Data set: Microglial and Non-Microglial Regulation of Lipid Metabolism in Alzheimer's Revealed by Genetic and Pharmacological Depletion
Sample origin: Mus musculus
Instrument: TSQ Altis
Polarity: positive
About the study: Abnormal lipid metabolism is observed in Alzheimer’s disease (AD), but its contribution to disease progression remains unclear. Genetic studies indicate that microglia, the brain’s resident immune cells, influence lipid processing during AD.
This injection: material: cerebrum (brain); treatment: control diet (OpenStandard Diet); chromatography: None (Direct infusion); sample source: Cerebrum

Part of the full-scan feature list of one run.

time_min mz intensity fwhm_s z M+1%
5.54 826.2 2.5e5 7 - -
5.54 970.5 2.3e5 6 - -
5.54 650.7 2.1e5 12 - -
5.56 878.7 2.7e5 24 - -
5.56 905.7 2.7e5 32 - -
5.56 985.9 2.2e5 29 - -
5.56 988.4 2.1e5 13 - -
5.57 608.4 4.8e5 5 - -
5.57 908.4 4.3e5 8 - -
5.57 907.4 3.0e5 9 - -
5.57 896.0 2.7e5 14 - -
5.57 868.2 2.5e5 6 - -
5.57 991.8 2.4e5 23 - -
5.57 960.5 2.1e5 13 - -
5.58 724.5 1.4e6 9 - -
5.58 627.5 6.6e5 3 - -
5.58 730.3 2.9e5 5 - -
5.58 971.0 2.6e5 3 - -
5.58 998.0 2.6e5 11 - -
5.58 690.7 2.3e5 12 - -
5.58 618.5 2.2e5 38 - -
5.58 958.2 2.2e5 13 - -
5.58 969.1 2.0e5 8 - -
5.58 978.5 2.0e5 18 - -
5.60 642.5 4.6e5 3 - -
5.60 918.9 4.3e5 8 1 92
5.60 921.6 2.6e5 295 - -
5.60 634.8 2.5e5 10 - -
5.60 995.3 2.4e5 10 1 94
5.60 878.4 2.3e5 18 - -
5.60 844.9 2.2e5 6 - -
5.60 994.7 2.1e5 58 - -
5.61 643.5 6.6e5 5 - -
5.61 644.5 4.5e5 7 - -
5.61 883.9 2.8e5 20 - -
5.61 639.1 2.8e5 8 - -
5.61 864.7 2.3e5 9 - -
5.61 892.2 2.3e5 6 - -
5.62 705.5 5.7e5 7 - -
5.62 903.7 5.3e5 7 - -
5.62 674.6 3.8e5 10 - -
5.62 870.1 2.8e5 27 - -
5.62 824.3 2.6e5 14 - -
5.62 913.2 2.4e5 10 - -
5.64 748.3 8.5e5 6 - -
5.64 676.5 5.2e5 3 - -
5.64 989.8 2.7e5 21 - -
5.65 969.9 5.5e5 4 - -
5.65 875.0 2.6e5 28 - -
5.65 932.9 2.1e5 11 - -
5.66 881.4 3.1e5 20 - -
5.66 977.6 2.5e5 36 - -
5.68 843.6 7.6e5 4 - -
5.68 941.8 6.0e5 14 - -
5.68 902.0 3.1e5 8 - -
5.68 940.5 2.9e5 6 - -
5.68 983.8 2.4e5 14 - -
5.68 611.0 2.3e5 8 - -
5.69 953.3 4.2e5 6 - -
5.69 953.9 3.4e5 13 - -
5.69 891.0 2.1e5 11 - -
5.69 905.2 1.9e5 10 - -
5.70 869.8 2.9e5 24 - -
5.72 655.7 5.4e5 6 - -
5.72 970.8 2.8e5 10 - -
5.72 939.8 2.5e5 32 - -
5.72 657.1 2.3e5 5 - -
5.72 827.0 2.2e5 9 - -
5.72 988.9 2.1e5 37 - -
5.73 749.0 4.1e5 10 - -
5.73 745.3 3.4e5 10 - -
5.73 859.0 2.6e5 6 - -
5.73 868.7 2.6e5 30 - -
5.73 984.9 2.4e5 40 - -
5.73 894.0 2.2e5 11 - -
5.73 990.9 2.2e5 7 - -
5.73 979.6 2.2e5 56 - -
5.73 624.5 2.1e5 46 - -
5.74 616.5 8.3e5 3 - -
5.74 617.5 7.9e5 7 - -
5.74 687.6 5.2e5 41 - -
5.74 878.6 4.1e5 4 - -
5.74 956.3 3.9e5 6 - -
5.74 877.6 3.4e5 14 - -
5.74 689.1 3.0e5 7 - -
5.74 713.3 2.5e5 9 1 68
5.74 882.2 2.4e5 16 - -
5.74 904.1 2.4e5 34 - -
5.74 875.7 2.4e5 32 - -
5.74 936.2 2.4e5 6 - -
5.74 954.6 2.0e5 16 - -
5.74 905.9 1.9e5 14 - -
5.76 657.6 7.2e5 4 - -
5.76 942.1 3.1e5 5 - -
5.76 925.9 3.0e5 14 - -
5.76 967.9 2.9e5 27 - -
5.76 867.8 2.8e5 13 - -
5.76 961.9 2.5e5 31 - -
5.76 889.0 2.4e5 27 - -
5.76 960.1 2.4e5 16 - -
